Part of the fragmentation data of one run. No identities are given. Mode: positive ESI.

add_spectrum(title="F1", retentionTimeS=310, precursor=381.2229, x=np.array([381.2238,379.2025,346.3873,177.0976,336.1394,341.1048,196.0181,362.2376,239.1138,113.0541]), y=np.array([999,248,204,157,157,157,152,140,130,125]))

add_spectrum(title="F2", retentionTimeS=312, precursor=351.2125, x=np.array([351.2118,349.1719,197.0830,297.2346,349.2061,335.1699,305.2578,251.1714,151.0951,163.0764]), y=np.array([999,173,150,118,113,108,105,95,94,84]))

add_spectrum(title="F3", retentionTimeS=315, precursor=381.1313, x=np.array([379.2719,379.2236,267.1206,311.0942,105.0312,125.0530,333.2328,189.0814,207.1787,212.0998]), y=np.array([999,547,532,459,430,394,394,379,379,379]))

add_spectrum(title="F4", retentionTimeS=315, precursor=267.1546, x=np.array([267.1522,255.1255,223.2073,179.1069,249.1207,139.1563,251.1943,243.0474,252.1591,221.1680]), y=np.array([999,201,165,160,148,142,136,112,89,86]))

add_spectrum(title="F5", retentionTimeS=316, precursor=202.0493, x=np.array([202.0457,165.0896,199.0631,174.9852,133.9830]), y=np.array([999,321,269,235,187]))

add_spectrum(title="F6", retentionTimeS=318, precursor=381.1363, x=np.array([379.1806,165.0977,179.1150,167.0695,177.1722,345.2198,195.1530,167.1147,363.1674,97.1075]), y=np.array([999,749,669,651,544,473,464,455,455,437]))

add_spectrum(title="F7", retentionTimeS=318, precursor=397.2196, x=np.array([107.0875,351.1729,309.2620,345.1893,369.1498,95.0500,211.0886,299.1608,395.0981,371.2242]), y=np.array([999,909,883,858,858,756,730,717,691,679]))

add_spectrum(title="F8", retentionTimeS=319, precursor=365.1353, x=np.array([365.1310,339.2065,337.2502,347.0897,127.0807,167.0775,293.1081,244.0772,113.0472,253.1282]), y=np.array([999,25,18,16,15,15,14,14,13,13]))

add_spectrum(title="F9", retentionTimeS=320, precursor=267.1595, x=np.array([249.1483,192.1777,249.1776,249.1253,255.0341,245.0747,191.1814,263.0798,251.1124,181.0486]), y=np.array([999,645,591,569,559,505,376,376,333,290]))

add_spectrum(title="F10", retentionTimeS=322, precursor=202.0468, x=np.array([202.0499,186.0903,162.0874,141.0357,101.9444,183.1002]), y=np.array([999,217,160,125,123,118]))

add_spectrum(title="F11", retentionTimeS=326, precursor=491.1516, x=np.array([334.0963,149.0588,475.1078,105.0332,335.0968,160.9899,371.0776,389.0952,267.0475,476.1022]), y=np.array([999,236,206,171,117,81,80,79,65,52]))

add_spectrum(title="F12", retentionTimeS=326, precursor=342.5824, x=np.array([283.0282,163.0778,105.0335,149.0560,284.0292,238.9995,285.0239,281.0303,150.0501,212.9624]), y=np.array([999,978,959,620,144,130,121,78,71,70]))

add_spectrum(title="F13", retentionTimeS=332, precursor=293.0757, x=np.array([293.0787,221.1272,259.1917,291.1935,277.2056,167.1479,189.1268,149.0737,216.8633,291.1562]), y=np.array([999,149,124,121,113,111,105,93,87,84]))

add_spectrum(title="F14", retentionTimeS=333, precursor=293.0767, x=np.array([95.0867,278.2537,285.0606,193.1178,233.0826,217.0678,212.1119,169.0997,291.2076,210.1201]), y=np.array([999,807,794,783,770,722,674,638,638,614]))

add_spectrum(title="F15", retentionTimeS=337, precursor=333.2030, x=np.array([149.0611,333.2009,315.1920,149.0062,150.0577,279.2413,294.1670,299.0871,199.1707,171.1194]), y=np.array([999,637,107,75,65,61,60,57,53,51]))

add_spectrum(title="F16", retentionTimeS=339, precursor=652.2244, x=np.array([337.1030,338.1054,337.2335,339.1102]), y=np.array([999,194,125,40]))

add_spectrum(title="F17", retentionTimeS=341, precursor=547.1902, x=np.array([337.1042,233.0740,338.1087,545.3566,234.0814,339.1118,286.2240,259.1550,375.2077,545.3071]), y=np.array([999,287,180,69,57,56,53,53,53,53]))

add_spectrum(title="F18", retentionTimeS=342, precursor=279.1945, x=np.array([121.0948,245.2311,257.1213,135.1153,137.1008,107.0817,147.1187,109.1020,261.2245,141.1163]), y=np.array([999,922,713,658,658,614,560,549,538,527]))

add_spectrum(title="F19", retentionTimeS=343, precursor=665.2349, x=np.array([351.1171,337.1040,352.1208,338.1050,353.1210,337.2339,351.2073,349.1970,353.1950,371.2108]), y=np.array([999,928,351,212,105,77,74,48,44,43]))

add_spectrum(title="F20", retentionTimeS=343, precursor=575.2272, x=np.array([337.0993,261.1071,365.1330,338.1080,262.1090,337.2315,366.1346,185.1637,155.0637,541.1034]), y=np.array([999,756,459,329,252,171,158,87,82,69]))

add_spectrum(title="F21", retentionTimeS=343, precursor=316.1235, x=np.array([149.0587,150.0633,279.2340,105.0346,297.2431]), y=np.array([999,145,123,105,40]))

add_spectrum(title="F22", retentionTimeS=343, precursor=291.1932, x=np.array([291.1898,275.2001,143.1061,95.0522,149.0515,247.2058,224.1145,263.2052,129.0998,123.0808]), y=np.array([999,131,109,106,87,87,82,80,79,75]))

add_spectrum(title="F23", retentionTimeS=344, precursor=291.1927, x=np.array([193.1175,255.1313,165.1302,179.1296,187.0770,124.0825,156.1804,287.1505,237.2320,256.1643]), y=np.array([999,884,758,746,723,689,689,655,574,563]))

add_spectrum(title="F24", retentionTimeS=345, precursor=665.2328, x=np.array([337.0965,351.1205,338.1075,352.1221,663.4468,333.2040,353.1331,353.0772,244.1141,133.0847]), y=np.array([999,965,280,204,203,138,128,109,85,82]))

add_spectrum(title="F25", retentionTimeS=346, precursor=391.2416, x=np.array([391.2392,121.1015,222.0761,163.0802,345.1971,80.9526,185.0620,325.1963,161.0809,189.1646]), y=np.array([999,319,307,295,276,260,260,225,222,218]))

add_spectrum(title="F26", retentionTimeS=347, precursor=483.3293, x=np.array([233.1564,481.3203,465.3266,189.1124,235.1687,139.0564,481.2203,175.1146,376.2460,309.1364]), y=np.array([999,516,479,379,353,301,297,282,260,252]))

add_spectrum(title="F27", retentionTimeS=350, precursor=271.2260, x=np.array([236.2140,235.2015,253.2050,95.0878,108.0785,230.1440,153.1260,183.1222,95.0545,207.2128]), y=np.array([999,945,892,813,772,733,639,559,520,520]))

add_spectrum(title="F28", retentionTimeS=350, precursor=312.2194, x=np.array([293.2093,247.2076,149.0617,293.1727,247.1773,275.1757,248.2148,275.2018,127.1040,135.0829]), y=np.array([999,674,500,247,166,141,134,131,122,115]))

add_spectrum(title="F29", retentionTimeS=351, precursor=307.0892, x=np.array([291.2038,263.0814,291.1669,199.0611,265.0936,145.0900,99.0750,305.1521,163.0689,179.1021]), y=np.array([999,551,551,534,432,415,390,347,339,322]))

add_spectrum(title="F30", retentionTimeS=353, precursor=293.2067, x=np.array([293.2076,275.1850,291.1844,109.1005,259.2077,274.1831,195.0968,188.1060,153.1944,249.2084]), y=np.array([999,149,137,115,102,93,88,86,82,82]))

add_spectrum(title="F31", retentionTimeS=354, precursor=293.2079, x=np.array([293.2064,105.0603,291.2450,95.0569,247.2127,273.0458,233.0991,230.1647,135.0804,109.0660]), y=np.array([999,54,49,39,39,37,36,34,33,31]))

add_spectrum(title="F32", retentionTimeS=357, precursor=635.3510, x=np.array([365.1328,366.1422,454.3490,337.1025,338.1032,455.3574,366.1015,455.3065,154.0862,163.0829]), y=np.array([999,263,134,133,91,79,79,63,56,49]))

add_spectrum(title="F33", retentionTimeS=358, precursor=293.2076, x=np.array([293.2044,277.2081,199.1509,275.2058,123.0817,159.1148,168.9902,270.1001,238.1467,287.1810]), y=np.array([999,87,73,73,64,59,58,52,50,43]))

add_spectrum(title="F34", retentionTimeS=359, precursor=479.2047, x=np.array([479.2064,477.2857,415.2587,382.2462,239.1127,423.3254,441.3215,127.0669,281.0813,462.3159]), y=np.array([999,370,282,259,233,229,226,223,223,220]))

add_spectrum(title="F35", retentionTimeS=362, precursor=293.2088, x=np.array([293.2074,179.1431,277.2137,275.2127,127.1176,121.0678,95.0885,259.2105,105.0702,183.1093]), y=np.array([999,180,146,58,50,49,46,46,45,45]))

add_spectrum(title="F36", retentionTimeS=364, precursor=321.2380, x=np.array([321.2354,139.1542,305.2480,211.1656,125.1355,245.1929,275.2411,225.1762,297.1249,181.1729]), y=np.array([999,60,54,46,45,45,44,42,40,39]))

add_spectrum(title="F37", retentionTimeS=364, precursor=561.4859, x=np.array([561.4855,227.1253,419.3648,187.1069,559.3691,233.1945,321.2769,111.0897,185.1545,540.3448]), y=np.array([999,195,190,180,163,147,142,138,134,132]))

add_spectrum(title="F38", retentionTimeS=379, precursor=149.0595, x=np.array([149.0578,105.0353,121.0341]), y=np.array([999,151,76]))

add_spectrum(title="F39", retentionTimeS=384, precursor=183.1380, x=np.array([97.9676,123.0607,96.0889,99.0389,131.9711,136.9547,159.9690,155.9772]), y=np.array([999,859,655,655,591,580,527,473]))

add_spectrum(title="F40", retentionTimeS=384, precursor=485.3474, x=np.array([485.3443,133.0863,483.3509,169.1276,483.2707,377.2244,203.1383,277.2131,469.3284,279.2332]), y=np.array([999,121,100,98,74,72,69,69,67,62]))

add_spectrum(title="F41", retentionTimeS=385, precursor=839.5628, x=np.array([839.5663,837.5728,837.3826,836.5690,835.5165,835.6096,836.6414,495.3173,365.1262,642.4351]), y=np.array([999,33,17,15,12,12,11,11,9,9]))

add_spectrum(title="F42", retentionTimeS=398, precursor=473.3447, x=np.array([473.3445,133.0875,177.1123,221.1434,102.0678,353.2272,354.2113,471.3537,430.1681,117.0931]), y=np.array([999,77,74,32,29,27,24,23,22,22]))

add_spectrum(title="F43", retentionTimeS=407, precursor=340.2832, x=np.array([340.2790,338.1077,280.2594,163.0801,252.0804,298.2770,163.0224,299.2941,225.0603,113.0939]), y=np.array([999,492,218,183,168,164,141,141,139,137]))

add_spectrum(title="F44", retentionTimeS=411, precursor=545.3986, x=np.array([545.3970,337.1014,543.3892,375.1659,231.0763,427.2386,431.2604,502.3265,102.0531,239.1598]), y=np.array([999,55,30,16,16,15,15,14,14,13]))

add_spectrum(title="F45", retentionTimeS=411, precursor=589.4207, x=np.array([589.4279,409.3361,587.3854,337.0963,411.3513,173.1386,295.2267,153.0899,531.3799,410.3462]), y=np.array([999,55,30,29,24,24,23,22,21,19]))

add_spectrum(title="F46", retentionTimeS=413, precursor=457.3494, x=np.array([457.3482,455.3482,207.1740,189.1606,229.1587,437.3441,230.1629,455.2696,233.1220,247.1599]), y=np.array([999,215,49,45,38,36,31,27,24,23]))

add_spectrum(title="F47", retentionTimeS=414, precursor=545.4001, x=np.array([545.3988,337.0953,543.3831,394.3643,201.1411,301.2034,261.1161,294.0536,543.4632,431.2194]), y=np.array([999,48,38,26,25,24,23,20,20,19]))

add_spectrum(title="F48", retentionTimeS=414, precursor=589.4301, x=np.array([589.4294,587.3664,397.3159,479.7695,573.3221,260.0916,409.3239,411.2074,142.8455,263.0751]), y=np.array([999,32,25,23,23,22,21,20,20,19]))

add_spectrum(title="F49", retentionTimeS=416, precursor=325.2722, x=np.array([325.2692,307.2532,307.2008,109.0956,85.1047,237.0820,308.2600,97.1049,90.0596,319.1443]), y=np.array([999,520,189,120,118,112,99,96,92,86]))

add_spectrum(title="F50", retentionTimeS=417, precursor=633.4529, x=np.array([633.4514,631.4191,337.0918,631.3209,347.2632,630.5026,630.4066,630.2175,410.1373,189.1615]), y=np.array([999,215,59,36,27,27,26,22,21,20]))

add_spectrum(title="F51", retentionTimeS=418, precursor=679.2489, x=np.array([365.1335,677.4783,337.1049,366.1403,338.1077,355.2856,365.0526,337.0373]), y=np.array([999,814,610,198,84,53,38,37]))

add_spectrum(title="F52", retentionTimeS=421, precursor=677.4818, x=np.array([677.4796,365.1342,337.1034,366.1395,338.1061,365.0471]), y=np.array([999,722,386,119,85,23]))

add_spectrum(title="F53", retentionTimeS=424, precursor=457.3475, x=np.array([457.3492,455.3571,455.3203,423.3082,189.1624,95.0852,326.3091,325.2809,375.3382,437.3325]), y=np.array([999,100,48,35,27,26,25,24,22,22]))

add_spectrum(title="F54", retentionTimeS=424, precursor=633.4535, x=np.array([633.4567,337.1063,631.4129,631.3237,262.1552,365.1183,317.1747,170.0404,323.1848,409.0987]), y=np.array([999,120,91,44,43,37,34,32,31,29]))

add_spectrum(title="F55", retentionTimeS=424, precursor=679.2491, x=np.array([365.1370,337.1053,366.1407,677.4731,338.1145,367.1452,677.3510]), y=np.array([999,570,253,194,140,47,32]))

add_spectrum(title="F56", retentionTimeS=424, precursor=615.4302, x=np.array([615.4235,613.4287,286.2618,261.1121,181.0524,613.3342,167.1131,284.1870,306.1652,363.2382]), y=np.array([999,169,67,66,61,57,54,54,54,54]))

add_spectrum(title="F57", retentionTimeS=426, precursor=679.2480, x=np.array([365.1355,337.1041,677.4717,366.1384,338.1060,677.2689]), y=np.array([999,522,429,165,104,38]))

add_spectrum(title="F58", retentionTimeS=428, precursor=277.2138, x=np.array([277.2128,231.1726,209.1209,193.9381,233.1032,254.1460,194.2012,253.1930,243.2154]), y=np.array([999,144,119,113,100,94,59,48,46]))

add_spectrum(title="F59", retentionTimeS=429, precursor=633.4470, x=np.array([633.4512,631.4283,631.3384,338.1026,337.1018,200.1315,343.2029,236.1327,167.0804,184.0258]), y=np.array([999,145,55,47,46,41,41,33,33,32]))

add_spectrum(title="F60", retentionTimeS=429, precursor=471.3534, x=np.array([471.3524,189.1115,453.3242,261.1135,469.3212,428.3545,171.1018,300.2363,433.2936,228.0805]), y=np.array([999,421,128,124,115,92,84,78,77,76]))

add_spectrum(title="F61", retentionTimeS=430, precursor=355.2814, x=np.array([355.2790,353.2655,335.2691,168.0721,252.9858,345.2173,275.2323,217.0890,292.0555,137.1237]), y=np.array([999,439,122,95,84,74,73,68,68,61]))

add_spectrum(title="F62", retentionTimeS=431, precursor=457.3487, x=np.array([457.3537,440.3599,271.1497,409.3194,279.2274,245.1323,319.2340,439.3502,201.1669,455.3386]), y=np.array([999,120,105,103,90,82,73,73,65,64]))

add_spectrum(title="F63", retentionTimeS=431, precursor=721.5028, x=np.array([721.5057,337.0974,719.4598,365.1327,521.3830,381.2951,717.5465,405.2975,718.8939,407.1898]), y=np.array([999,57,29,25,19,18,18,17,17,17]))

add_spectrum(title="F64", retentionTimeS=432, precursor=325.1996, x=np.array([325.1990,197.1845,302.0499,306.2714,203.1770,115.0769,265.2395,279.1247,95.0844,211.0752]), y=np.array([999,179,103,93,86,78,75,75,73,70]))

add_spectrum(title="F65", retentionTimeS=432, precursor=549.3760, x=np.array([549.3723,337.1054,338.1111,547.3672,547.2833,337.0325,547.3400,546.4102,546.3728,546.3306]), y=np.array([999,502,93,91,80,71,69,58,56,55]))

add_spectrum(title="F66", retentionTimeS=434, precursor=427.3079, x=np.array([427.3103,411.3476,381.3050,149.0988,187.1497,407.3373,173.1272,221.1129,381.3318,133.1004]), y=np.array([999,125,103,85,75,72,71,71,71,69]))

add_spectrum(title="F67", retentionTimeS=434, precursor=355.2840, x=np.array([353.2432,314.2945,247.2435,165.0640,230.1427,332.2954,95.0101,228.0829,135.0695,291.2097]), y=np.array([999,924,912,887,824,812,762,737,699,699]))

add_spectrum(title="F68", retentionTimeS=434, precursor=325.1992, x=np.array([325.2033,135.1163,131.9474,283.2007,267.0517,283.2680,323.1962,265.2288,304.0827,213.1096]), y=np.array([999,135,113,99,88,84,81,79,79,78]))

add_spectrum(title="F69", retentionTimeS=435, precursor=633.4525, x=np.array([633.4463,631.4202,337.1040,631.3181,297.2363,613.4533,595.4147,338.1110,165.1094,233.0815]), y=np.array([999,421,166,66,59,52,48,47,46,45]))

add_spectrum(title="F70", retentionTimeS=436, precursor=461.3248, x=np.array([461.3190,459.2803,458.3712,261.1065,423.3227,443.3271,441.3282,459.3669,302.7232,231.0970]), y=np.array([999,91,75,69,64,64,63,62,60,56]))

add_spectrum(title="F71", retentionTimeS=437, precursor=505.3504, x=np.array([505.3539,502.3768,503.3814,337.0979,377.1758,188.0678,489.3234,189.1078,221.1185,503.2096]), y=np.array([999,175,122,36,36,36,34,34,33,30]))

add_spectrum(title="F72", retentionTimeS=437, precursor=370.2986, x=np.array([329.2424,239.1402,308.2830,368.2997,104.0725,117.0743,335.1943,267.1416,295.3049,147.0652]), y=np.array([999,848,825,801,755,744,616,604,593,581]))

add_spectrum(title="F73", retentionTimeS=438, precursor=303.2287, x=np.array([89.0607,219.1031,163.1218,121.0787,301.2852,205.1930,301.0676,145.0871,163.1030,262.2185]), y=np.array([999,493,370,345,327,315,308,265,265,105]))

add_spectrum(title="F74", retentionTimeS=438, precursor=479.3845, x=np.array([477.3445,461.3672,443.3549,283.1756,285.2816,133.0819,111.1138,462.3703,297.2619,427.3271]), y=np.array([999,851,548,466,429,366,359,352,300,289]))

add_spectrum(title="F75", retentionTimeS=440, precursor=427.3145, x=np.array([427.3107,411.3347,341.2779,295.1812,425.3334,182.9939,340.1795,123.0835,425.3602,297.2004]), y=np.array([999,84,78,68,68,64,60,60,59,57]))

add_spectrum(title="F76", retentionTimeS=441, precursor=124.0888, x=np.array([124.0893,123.9679,123.0439,123.1002,124.0324]), y=np.array([999,171,126,121,119]))

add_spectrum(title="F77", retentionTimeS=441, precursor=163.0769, x=np.array([163.0765,105.0107,106.0315,105.0383,136.0376]), y=np.array([999,261,255,252,145]))

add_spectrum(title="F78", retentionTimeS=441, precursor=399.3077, x=np.array([399.3085,397.3185,341.2860,380.3212,397.2109,281.2440,353.3362,317.0579,171.1193,247.1412]), y=np.array([999,167,130,128,119,86,82,77,74,72]))

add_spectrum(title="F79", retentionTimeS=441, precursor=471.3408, x=np.array([471.3388,454.3273,469.2744,469.3771,453.3303,453.2847,154.1207,468.4154,157.1205,383.3045]), y=np.array([999,338,285,262,241,197,189,151,149,149]))

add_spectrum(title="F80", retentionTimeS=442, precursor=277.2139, x=np.array([277.2141,244.9703]), y=np.array([999,75]))

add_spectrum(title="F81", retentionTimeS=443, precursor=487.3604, x=np.array([487.3619,471.3536,485.3168,485.3488,472.3521,213.1070,167.1087,470.3597,233.0765,469.3304]), y=np.array([999,557,472,442,255,247,225,223,183,163]))

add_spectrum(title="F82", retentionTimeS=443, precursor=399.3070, x=np.array([399.3078,397.2895,397.3182,382.3544,275.2480,397.3969,380.3284,85.1037,187.1545,320.3039]), y=np.array([999,257,184,92,84,81,80,73,71,67]))

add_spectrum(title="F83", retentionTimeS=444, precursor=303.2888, x=np.array([107.0705,163.1197,207.1773,99.1209,119.0862,173.1390,280.1634,208.0915,89.0180,255.2029]), y=np.array([999,250,218,203,196,185,185,171,150,150]))

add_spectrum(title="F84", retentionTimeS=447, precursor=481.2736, x=np.array([481.2707,479.3280,425.2059,263.1669,294.2020,315.2585,471.3394,371.0993,447.3295,165.0935]), y=np.array([999,119,118,94,80,74,74,73,73,71]))

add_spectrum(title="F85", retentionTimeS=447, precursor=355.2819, x=np.array([355.2766,353.2837,230.1381,335.2851,147.0816,315.1551,335.2482,159.1172,253.2792,313.2825]), y=np.array([999,127,103,103,97,97,96,92,92,89]))

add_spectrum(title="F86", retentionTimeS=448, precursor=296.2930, x=np.array([279.2438,95.0832,128.1045,239.2339,171.0987,266.2638,151.1132,130.1384,261.2321,100.0463]), y=np.array([999,583,575,566,495,468,416,407,407,398]))

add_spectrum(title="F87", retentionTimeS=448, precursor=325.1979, x=np.array([325.1973,289.2928,270.1324,125.1352,188.1625,203.0793,187.1073,206.1756,205.1960,157.1552]), y=np.array([999,120,110,104,91,91,84,81,79,71]))

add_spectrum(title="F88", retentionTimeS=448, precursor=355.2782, x=np.array([355.2779,353.2671,331.2549,95.0847,199.1317,133.0945,331.2887,339.3083,335.2881,333.3018]), y=np.array([999,116,101,90,90,86,86,78,77,75]))

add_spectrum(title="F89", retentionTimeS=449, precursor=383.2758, x=np.array([383.2743,217.0202,314.2725,199.0177,118.0892,238.9375,381.1413,101.0598,381.2315,336.1741]), y=np.array([999,85,85,83,80,75,74,73,73,65]))

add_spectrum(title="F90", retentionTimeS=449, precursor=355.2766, x=np.array([331.3008,353.2728,320.2223,107.0854,314.2649,332.3096,113.0784,289.2614,313.2561,313.2896]), y=np.array([999,692,669,574,551,488,456,448,440,401]))

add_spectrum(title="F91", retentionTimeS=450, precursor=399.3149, x=np.array([397.2928,397.3542,397.1404,325.2123,369.2763,381.3432,201.1524,379.2747,257.1496,115.0711]), y=np.array([999,708,563,518,468,424,411,392,348,335]))

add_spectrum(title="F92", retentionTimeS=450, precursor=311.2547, x=np.array([311.2530,309.1719,309.2281,293.2057,212.1584,195.1696,230.1385,99.0670,197.0498,211.1361]), y=np.array([999,222,136,121,119,100,98,96,85,79]))

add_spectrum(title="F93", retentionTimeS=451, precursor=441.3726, x=np.array([423.3470,95.0876,425.3336,229.1566,219.1759,199.1515,424.3692,217.1880,173.1356,177.1628]), y=np.array([999,666,530,525,489,484,484,474,469,459]))

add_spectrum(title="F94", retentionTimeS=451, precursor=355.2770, x=np.array([355.2804,332.2985,331.2826,95.0126,331.3058,150.1862,314.2643,313.3047,339.1914,353.2443]), y=np.array([999,201,144,123,111,99,97,79,78,70]))

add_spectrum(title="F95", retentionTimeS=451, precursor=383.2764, x=np.array([383.2772,381.3095,182.0285,206.0948,149.0583,163.1184,381.2650,81.0709,137.1383,365.3107]), y=np.array([999,419,304,281,262,262,257,243,238,238]))

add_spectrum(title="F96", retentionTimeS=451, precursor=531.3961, x=np.array([417.2220,233.1068,129.0993,445.3671,209.0827,528.3844,529.4186,529.3726,321.2196,233.0778]), y=np.array([999,874,862,849,787,750,750,737,712,699]))

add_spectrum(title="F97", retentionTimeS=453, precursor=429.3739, x=np.array([411.3665,393.3473,427.2966,411.3183,427.3415,412.3610,173.1381,393.3118,176.1180,231.2125]), y=np.array([999,753,716,350,292,277,275,273,265,243]))

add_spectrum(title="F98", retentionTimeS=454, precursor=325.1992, x=np.array([325.1977,176.0872,289.2628,323.2640,109.0904,153.0478,307.2804,227.1852,323.1526,149.1299]), y=np.array([999,133,106,90,70,67,64,58,55,54]))

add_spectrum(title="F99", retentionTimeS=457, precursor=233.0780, x=np.array([233.0776,229.6443,89.3855]), y=np.array([999,25,15]))

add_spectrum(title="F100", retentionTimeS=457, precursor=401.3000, x=np.array([399.3047,161.1264,362.0982,131.0939,256.1952,245.1493,189.1161,177.1594,213.1272,163.1038]), y=np.array([999,195,156,149,141,139,137,130,130,128]))

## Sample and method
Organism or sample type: Homo sapiens
Instrument: maXis
Preparation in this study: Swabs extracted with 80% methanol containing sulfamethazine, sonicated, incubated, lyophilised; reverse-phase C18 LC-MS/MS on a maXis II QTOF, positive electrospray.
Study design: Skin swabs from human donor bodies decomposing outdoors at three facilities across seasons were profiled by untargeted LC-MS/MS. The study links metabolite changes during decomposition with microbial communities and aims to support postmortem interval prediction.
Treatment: decomposition of donor body outdoors
Extract: 80% methanol
Clinical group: deceased
Material: skin swab
Method: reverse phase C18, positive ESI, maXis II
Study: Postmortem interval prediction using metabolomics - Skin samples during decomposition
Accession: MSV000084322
